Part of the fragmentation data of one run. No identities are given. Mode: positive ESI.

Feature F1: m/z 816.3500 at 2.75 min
{"data": [[315.0774, 42], [353.0221, 19], [645.1016, 16], [645.1123, 16], [647.0928, 73], [661.0811, 100], [662.0850, 19], [667.0939, 27], [669.0716, 62], [669.0789, 58], [683.0521, 50], [683.0630, 59], [685.0422, 52], [689.0679, 19], [689.0753, 22], [691.0594, 48], [699.0354, 79], [705.0428, 36], [713.0352, 23], [713.0464, 20], [721.0085, 19], [727.0224, 25]]}

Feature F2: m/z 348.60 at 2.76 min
{"data": [[124.0065, 8], [128.0013, 10], [131.9997, 10], [149.9823, 9], [163.0521, 19], [181.0613, 19], [203.0750, 9], [204.0244, 15], [207.0434, 41], [225.0562, 34], [247.0423, 7], [251.0324, 16], [269.0434, 47], [279.0551, 12], [281.0309, 7], [287.0548, 42], [291.0240, 8], [291.0288, 9], [331.0466, 43], [337.0585, 100], [338.0645, 10], [339.0383, 15]]}

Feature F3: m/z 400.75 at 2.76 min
{"data": [[207.0414, 6], [225.0541, 6], [269.0020, 12], [269.0065, 10], [269.0411, 6], [287.0548, 9], [311.0139, 5], [331.0441, 20], [353.0196, 7], [353.0249, 6], [355.0007, 100], [356.0066, 11], [361.0119, 6], [361.0172, 8], [361.9942, 8], [361.9995, 8], [368.9885, 16], [373.0121, 8], [373.0203, 5], [375.0104, 27], [393.0542, 7], [393.0598, 8]]}

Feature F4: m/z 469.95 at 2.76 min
{"data": [[160.0597, 34], [293.0969, 30], [293.1042, 17], [315.0676, 16], [315.0726, 22], [317.0518, 20], [317.0568, 19], [353.0249, 100], [354.9980, 29], [355.0034, 30], [355.0113, 20], [359.0354, 19], [359.0434, 19], [361.0199, 27], [368.9858, 15], [368.9912, 17], [368.9966, 17], [375.0050, 61], [390.9723, 25], [396.9912, 17], [466.9534, 31], [466.9625, 24]]}

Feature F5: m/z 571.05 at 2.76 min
{"data": [[287.0524, 12], [315.0775, 32], [315.0825, 21], [331.0441, 100], [331.0492, 98], [332.0487, 11], [337.0456, 9], [337.0534, 11], [337.0585, 13], [353.0222, 17], [353.0328, 14], [361.0172, 25], [368.9885, 8], [515.0352, 34], [515.0511, 9], [515.5323, 10], [515.5388, 14], [519.0255, 13], [520.0271, 9], [526.0278, 10], [527.0135, 25], [534.0078, 12]]}

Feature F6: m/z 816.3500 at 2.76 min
{"data": [[315.0775, 33], [353.0275, 14], [645.1054, 15], [647.0931, 70], [648.0934, 12], [661.0814, 100], [662.0853, 15], [667.0906, 24], [669.0755, 58], [683.0596, 59], [685.0424, 49], [689.0718, 17], [689.0792, 21], [691.0596, 38], [699.0320, 71], [699.0394, 69], [705.0431, 29], [707.0276, 13], [713.0392, 22], [721.0089, 14], [721.0164, 13], [727.0265, 21]]}

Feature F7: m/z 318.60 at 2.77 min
{"data": [[132.0642, 4], [137.1031, 4], [138.0499, 5], [154.0098, 7], [156.0252, 3], [182.0412, 100], [183.0465, 4], [211.0665, 3], [239.0626, 13], [257.0717, 72], [258.0767, 5], [314.1014, 4], [315.0800, 94], [315.0925, 73], [315.1000, 70], [316.0402, 3], [316.0526, 10], [316.0576, 11], [316.0651, 24], [316.0776, 30], [317.0643, 4], [317.0793, 18]]}

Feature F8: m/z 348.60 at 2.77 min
{"data": [[124.0050, 9], [127.9997, 11], [132.0013, 9], [149.9823, 7], [163.0539, 18], [181.0632, 18], [203.0750, 8], [203.9722, 7], [204.0224, 14], [207.0434, 38], [225.0520, 42], [251.0324, 18], [269.0434, 42], [279.0551, 13], [287.0524, 42], [291.0240, 9], [331.0466, 42], [337.0585, 100], [338.0593, 9], [338.0645, 8], [339.0357, 13], [339.0409, 13]]}

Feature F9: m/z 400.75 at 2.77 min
{"data": [[207.0414, 5], [225.0562, 5], [269.0042, 11], [269.0434, 5], [281.0073, 4], [287.0500, 9], [311.0139, 6], [325.0028, 3], [331.0492, 15], [350.0190, 3], [353.0249, 5], [355.0034, 100], [356.0066, 10], [357.0298, 5], [361.0172, 6], [361.9942, 6], [368.9885, 13], [373.0095, 7], [375.0077, 25], [381.0154, 5], [381.0263, 5], [393.0542, 9]]}

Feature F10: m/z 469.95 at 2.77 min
{"data": [[132.0626, 10], [160.0561, 30], [293.0969, 30], [315.0726, 17], [317.0568, 16], [331.0390, 10], [337.0585, 13], [339.0331, 9], [353.0249, 100], [354.0280, 12], [355.0007, 29], [359.0407, 20], [361.0199, 24], [368.9858, 14], [375.0050, 56], [390.9723, 18], [396.9857, 12], [422.9810, 9], [466.9565, 25]]}

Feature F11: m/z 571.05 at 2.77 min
{"data": [[287.0524, 11], [315.0750, 22], [331.0441, 100], [332.0461, 10], [353.0222, 14], [361.0199, 23], [361.0306, 8], [368.9858, 9], [368.9912, 8], [515.0352, 34], [515.5419, 9], [519.0223, 10], [519.0287, 14], [519.0351, 11], [520.0175, 9], [526.0246, 9], [527.0039, 12], [527.0103, 25], [527.0168, 23], [527.5132, 9], [534.0013, 8], [534.0110, 11]]}

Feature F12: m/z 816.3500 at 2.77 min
{"data": [[315.0800, 34], [353.0249, 17], [645.1089, 17], [647.0966, 81], [661.0850, 100], [662.0853, 18], [667.0870, 25], [667.0942, 24], [669.0755, 58], [683.0596, 52], [685.0424, 51], [689.0756, 17], [689.0829, 17], [691.0560, 37], [699.0320, 65], [699.0394, 65], [705.0431, 26], [705.0505, 26], [713.0392, 20], [713.0468, 17], [727.0226, 20], [727.0341, 15]]}

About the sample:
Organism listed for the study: Water
Sample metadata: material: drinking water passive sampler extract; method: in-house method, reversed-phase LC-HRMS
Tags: Network
